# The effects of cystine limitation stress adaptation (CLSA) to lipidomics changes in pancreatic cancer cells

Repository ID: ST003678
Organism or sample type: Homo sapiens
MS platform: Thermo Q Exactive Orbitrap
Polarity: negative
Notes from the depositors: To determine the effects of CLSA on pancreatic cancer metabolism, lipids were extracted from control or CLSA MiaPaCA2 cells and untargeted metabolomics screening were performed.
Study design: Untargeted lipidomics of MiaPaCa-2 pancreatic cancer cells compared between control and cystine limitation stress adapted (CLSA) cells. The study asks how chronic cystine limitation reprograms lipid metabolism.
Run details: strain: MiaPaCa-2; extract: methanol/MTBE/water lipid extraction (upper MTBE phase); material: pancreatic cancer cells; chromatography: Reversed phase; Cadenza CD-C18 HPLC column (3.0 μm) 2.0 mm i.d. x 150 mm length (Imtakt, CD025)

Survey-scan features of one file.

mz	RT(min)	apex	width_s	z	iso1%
331.1035	13.62	9.8e4	25	-	-
361.1873	13.62	9.7e4	27	-	-
507.2448	13.62	9.7e4	22	-	-
584.2591	13.62	9.3e4	15	-	-
508.2039	13.62	7.8e4	37	-	-
404.2013	13.62	6.5e4	43	-	-
401.0058	13.62	5.8e4	63	-	-
287.0775	13.62	5.8e4	20	-	-
515.2132	13.62	5.2e4	37	-	-
794.9554	13.66	7.2e4	60	-	-
405.2136	13.66	6.7e4	91	-	-
818.5595	13.70	1.4e5	20	-	-
383.3172	13.70	9.9e4	10	-	-
165.0201	13.70	7.5e4	29	-	-
216.0135	13.70	7.4e4	86	-	-
387.1289	13.70	7.1e4	66	-	-
194.0829	13.70	6.8e4	12	-	-
289.0116	13.70	5.6e4	45	-	-
333.9384	13.73	1.1e5	64	-	-
371.0150	13.73	5.9e4	14	-	-
860.5719	13.82	7.6e4	18	-	-
365.1459	13.82	5.2e4	19	-	-
154.9751	13.86	3.6e5	19	-	-
299.9194	13.86	2.9e5	14	-	-
207.9317	13.86	1.8e5	14	-	-
189.9324	13.86	1.4e5	14	-	-
192.9294	13.86	1.2e5	25	-	-
335.2958	13.86	7.8e4	9	-	-
371.0966	13.86	5.6e4	12	-	-
452.9232	13.88	1.2e5	30	-	-
400.9098	13.88	8.0e4	41	-	-
247.0011	13.88	6.8e4	17	-	-
341.1241	13.88	5.8e4	24	-	-
271.0011	13.88	5.8e4	36	-	-
531.2070	13.88	5.8e4	47	-	-
192.9899	13.88	5.2e4	15	-	-
459.1488	13.93	8.2e4	122	-	-
149.0252	13.93	7.7e4	36	-	-
373.1127	13.93	6.0e4	28	-	-
415.0217	13.93	5.9e4	22	-	-
306.9194	13.93	5.2e4	31	-	-
265.9506	13.98	8.7e4	86	-	-
468.8971	13.98	6.7e4	20	-	-
218.9890	13.98	5.4e4	25	-	-
650.4428	14.02	1.3e5	12	-	-
579.3033	14.02	5.7e4	37	-	-
858.5577	14.06	8.2e4	9	-	-
461.1663	14.06	7.3e4	72	-	-
472.8824	14.06	5.5e4	28	-	-
605.2451	14.06	5.3e4	25	-	-
357.1922	14.06	5.3e4	19	-	-
806.5240	14.10	4.1e5	11	1	47
199.1347	14.10	7.2e4	31	-	-
257.1760	14.10	6.2e4	85	-	-
501.0362	14.10	6.1e4	80	-	-
341.1610	14.10	5.6e4	25	-	-
321.0182	14.10	5.3e4	85	-	-
499.4368	14.10	5.2e4	44	-	-
818.5598	14.13	1.2e5	23	-	-
619.2998	14.13	5.4e4	28	-	-
293.0063	14.17	5.5e4	56	-	-
473.1652	14.17	5.4e4	60	-	-
269.1758	14.17	5.2e4	39	-	-
563.2357	14.21	7.5e4	17	-	-
561.2189	14.21	5.5e4	43	-	-
609.2790	14.21	5.5e4	13	-	-
447.0272	14.21	5.3e4	36	-	-
523.2394	14.21	5.2e4	33	-	-
766.5289	14.26	3.0e5	11	-	-
806.5618	14.26	2.3e5	11	-	-
443.1540	14.26	8.5e4	144	-	-
307.0023	14.26	5.5e4	35	-	-
506.3619	14.29	2.7e5	10	-	-
297.1345	14.29	5.7e4	39	-	-
258.0231	14.29	5.6e4	55	-	-
836.5725	14.34	2.0e5	21	1	59
387.0266	14.34	1.1e5	103	-	-
230.9865	14.34	9.5e4	124	-	-
475.1817	14.34	9.2e4	54	-	-
415.1977	14.34	6.8e4	35	-	-
186.0858	14.34	6.4e4	80	-	-
195.1033	14.34	5.8e4	18	-	-
349.1143	14.34	5.7e4	75	-	-
691.5075	14.38	2.6e5	11	-	-
792.5447	14.38	1.8e5	14	-	-
862.5884	14.38	1.6e5	19	1	57
409.3116	14.38	7.4e4	52	-	-
349.0131	14.38	6.3e4	61	-	-
365.1462	14.38	6.0e4	24	-	-
274.9960	14.38	5.5e4	35	-	-
399.1663	14.38	5.4e4	45	-	-
369.3015	14.44	8.0e4	16	-	-
255.1604	14.44	6.5e4	84	-	-
447.1493	14.44	6.3e4	99	-	-
241.9967	14.44	6.3e4	24	-	-
455.0141	14.44	5.9e4	50	-	-
294.9535	14.44	5.4e4	24	-	-
420.1509	14.44	5.3e4	29	-	-
417.1395	14.44	5.2e4	54	-	-
249.0980	14.47	7.1e4	109	-	-
487.2184	14.47	6.6e4	40	-	-
401.0424	14.47	6.1e4	19	-	-
339.0087	14.47	6.0e4	24	-	-
415.0215	14.47	5.3e4	19	-	-
561.2565	14.53	8.1e4	51	-	-
820.5744	14.53	7.0e4	16	-	-
168.9901	14.53	6.9e4	69	-	-
517.2656	14.53	6.1e4	63	-	-
551.2341	14.53	5.9e4	16	-	-
482.1881	14.53	5.5e4	14	-	-
549.2177	14.53	5.5e4	19	-	-
403.1232	14.53	5.4e4	60	-	-
717.5228	14.62	5.1e5	10	1	36
536.3721	14.62	3.7e5	12	-	-
868.5773	14.62	6.5e4	10	-	-
211.1344	14.62	6.3e4	69	-	-
259.9358	14.62	5.8e4	32	-	-
498.2195	14.62	5.7e4	16	-	-
478.8735	14.62	5.2e4	21	-	-
230.0284	14.65	8.3e4	85	-	-
774.5343	14.65	7.8e4	13	-	-
405.1402	14.65	5.8e4	36	-	-
782.5386	14.70	9.6e4	10	-	-
720.4854	14.70	8.9e4	13	-	-
281.0255	14.70	8.3e4	65	-	-
219.1029	14.70	7.3e4	134	-	-
239.0152	14.70	5.8e4	46	-	-
151.0884	14.70	5.4e4	28	-	-
808.5397	14.73	2.3e5	13	-	-
896.5511	14.73	1.2e5	11	-	-
319.0023	14.73	6.6e4	58	-	-
607.2979	14.73	6.4e4	22	-	-
517.1909	14.73	6.2e4	45	-	-
455.0137	14.73	5.6e4	11	-	-
834.5539	14.79	8.0e4	11	-	-
415.1610	14.79	7.8e4	16	-	-
818.5592	14.79	7.7e4	15	-	-
241.0333	14.79	6.6e4	86	-	-
415.1227	14.79	5.9e4	50	-	-
321.0178	14.79	5.8e4	67	-	-
351.1664	14.79	5.2e4	45	-	-
257.0054	14.83	7.3e4	43	-	-
461.1659	14.87	6.7e4	47	-	-
221.0669	14.87	5.9e4	39	-	-
257.1758	14.87	5.4e4	129	-	-
275.0771	14.87	5.3e4	48	-	-
227.1656	14.87	5.2e4	18	-	-
471.1858	14.87	5.1e4	52	-	-
303.0074	14.92	5.4e4	72	-	-
304.1120	14.92	5.2e4	18	-	-
836.5720	14.95	4.8e5	13	1	63
503.1746	14.95	8.3e4	44	-	-
371.1347	14.95	6.8e4	81	-	-
323.1347	14.95	6.0e4	49	-	-
768.5076	15.00	5.7e5	12	1	42
862.5863	15.00	2.3e5	28	1	49
754.5074	15.00	9.4e4	11	-	-
444.9725	15.00	8.1e4	15	-	-
365.0243	15.00	6.4e4	28	-	-
313.2383	15.00	5.6e4	28	-	-
457.1705	15.00	5.6e4	47	-	-
269.1393	15.00	5.3e4	128	-	-
248.0856	15.00	5.3e4	32	-	-
353.0042	15.00	5.1e4	20	-	-
794.5232	15.04	1.9e5	10	-	-
445.1710	15.04	9.1e4	99	-	-
385.1117	15.04	7.7e4	31	-	-
551.2700	15.04	7.0e4	46	-	-
327.2539	15.04	5.4e4	25	-	-
153.0202	15.04	5.3e4	52	-	-
190.9289	15.09	5.6e5	12	-	-
299.9189	15.09	3.4e5	15	-	-
192.9292	15.09	1.8e5	12	-	-
539.7860	15.09	1.6e5	10	-	-
146.9393	15.09	1.4e5	15	-	-
636.4628	15.09	1.3e5	12	-	-
230.9560	15.09	1.1e5	46	-	-
500.7839	15.09	7.9e4	12	-	-
326.9034	15.09	6.1e4	15	-	-
844.9527	15.09	5.9e4	33	-	-
383.0148	15.09	5.4e4	33	-	-
794.5582	15.11	3.7e5	10	1	37
187.9423	15.11	2.4e5	10	-	-
232.9314	15.11	2.3e5	12	-	-
207.9315	15.11	2.1e5	15	-	-
715.4611	15.11	1.9e5	10	-	-
233.9304	15.11	1.6e5	12	-	-
189.9321	15.11	1.6e5	15	-	-
669.4540	15.11	1.5e5	12	-	-
258.9156	15.11	1.4e5	9	-	-
367.9065	15.11	1.0e5	10	-	-
489.2336	15.11	1.0e5	43	-	-
150.0027	15.11	7.7e4	129	-	-
303.9133	15.11	6.3e4	21	-	-
380.1560	15.11	6.2e4	15	-	-
293.1756	15.11	6.0e4	31	-	-
507.2078	15.17	9.7e4	9	-	-
505.1910	15.17	9.2e4	57	-	-
487.1802	15.17	8.7e4	143	-	-
577.2872	15.17	8.1e4	64	-	-
